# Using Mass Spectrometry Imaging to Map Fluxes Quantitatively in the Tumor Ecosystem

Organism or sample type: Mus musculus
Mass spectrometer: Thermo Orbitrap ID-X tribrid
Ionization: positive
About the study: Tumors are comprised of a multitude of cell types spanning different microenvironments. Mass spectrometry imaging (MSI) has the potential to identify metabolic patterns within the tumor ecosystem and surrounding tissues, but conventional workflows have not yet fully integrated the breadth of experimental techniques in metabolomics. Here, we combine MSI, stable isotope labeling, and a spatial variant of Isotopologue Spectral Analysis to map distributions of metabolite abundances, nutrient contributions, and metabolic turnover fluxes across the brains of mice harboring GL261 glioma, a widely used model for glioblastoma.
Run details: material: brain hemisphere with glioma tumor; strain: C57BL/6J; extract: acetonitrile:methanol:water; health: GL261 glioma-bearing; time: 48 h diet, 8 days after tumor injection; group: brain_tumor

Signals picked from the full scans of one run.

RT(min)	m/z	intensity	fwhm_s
6.78	221.065	3.6e3	13
6.81	226.159	8.5e4	27
6.81	78.046	6.9e4	11
6.81	103.041	5.8e4	9
6.81	171.113	5.4e4	21
6.81	329.149	4.9e4	9
6.81	110.071	4.8e4	7
6.81	238.045	4.7e4	11
6.81	198.053	4.6e4	9
6.81	331.063	4.5e4	9
6.81	332.067	4.4e4	11
6.81	333.070	4.4e4	11
6.81	325.043	4.2e4	11
6.81	76.039	3.6e4	11
6.81	102.045	3.3e4	9
6.81	330.060	3.3e4	11
6.81	116.143	3.1e4	21
6.81	201.063	2.9e4	9
6.81	73.040	2.8e4	9
6.81	241.055	2.7e4	11
6.81	136.062	2.6e4	9
6.81	74.043	2.4e4	7
6.81	72.056	2.3e4	7
6.81	331.156	2.3e4	9
6.81	334.073	2.2e4	11
6.81	329.056	2.2e4	9
6.81	130.159	2.1e4	13
6.81	121.966	2.1e4	17
6.81	175.108	2.0e4	7
6.81	101.033	1.7e4	11
6.81	434.129	1.4e4	7
6.81	399.129	1.3e4	7
6.81	328.053	1.2e4	11
6.81	104.045	1.1e4	7
6.81	97.028	1.1e4	15
6.81	118.056	1.1e4	11
6.81	73.059	9.8e3	7
6.81	249.063	9.6e3	15
6.81	395.161	9.4e3	29
6.81	261.058	7.7e3	11
6.81	208.092	7.6e3	9
6.81	327.049	7.2e3	11
6.81	104.107	7.0e3	20
6.81	72.081	6.3e3	13
6.81	74.042	5.8e3	7
6.81	270.148	3.7e3	18
6.84	102.038	3.5e4	9
6.84	281.136	2.3e4	11
6.84	283.142	2.2e4	11
6.84	284.146	2.1e4	9
6.84	83.060	2.1e4	42
6.84	282.139	2.1e4	9
6.84	330.152	2.0e4	9
6.84	112.051	1.9e4	26
6.84	124.087	1.8e4	11
6.84	285.149	1.6e4	11
6.84	280.132	1.4e4	11
6.84	93.045	1.3e4	11
6.84	219.070	1.1e4	9
6.84	271.104	1.1e4	13
6.84	126.022	9.0e3	17
6.84	301.127	8.2e3	7
6.84	113.107	8.1e3	11
6.84	209.095	7.4e3	7
6.84	102.057	7.0e3	9
6.84	199.180	5.3e3	20
6.84	151.061	4.4e3	51
6.87	178.108	3.8e4	13
6.87	127.073	3.1e4	13
6.87	210.087	2.9e4	9
6.87	80.049	1.9e4	13
6.87	180.115	1.6e4	13
6.87	113.070	1.4e4	13
6.87	121.086	9.0e3	16
6.87	111.055	6.0e3	37
6.87	138.066	4.0e3	56
6.90	494.131	7.1e4	11
6.90	498.145	6.2e4	9
6.90	493.128	4.1e4	9
6.90	170.092	3.4e4	21
6.90	492.125	3.3e4	11
6.90	115.086	3.0e4	7
6.90	181.119	2.4e4	6
6.90	114.074	2.1e4	7
6.90	116.071	2.1e4	9
6.90	511.097	1.9e4	7
6.90	90.091	1.7e4	30
6.90	131.053	1.3e4	17
6.90	249.096	1.2e4	7
6.90	121.086	1.1e4	26
6.90	234.077	1.1e4	36
6.90	230.120	9.2e3	7
6.90	519.123	8.6e3	7
6.90	191.066	8.3e3	7
6.90	517.117	7.2e3	7
6.90	204.084	6.3e3	17
6.90	241.154	5.4e3	102
6.90	393.831	4.3e3	22
6.93	573.123	9.4e3	7
6.93	123.964	9.3e3	17
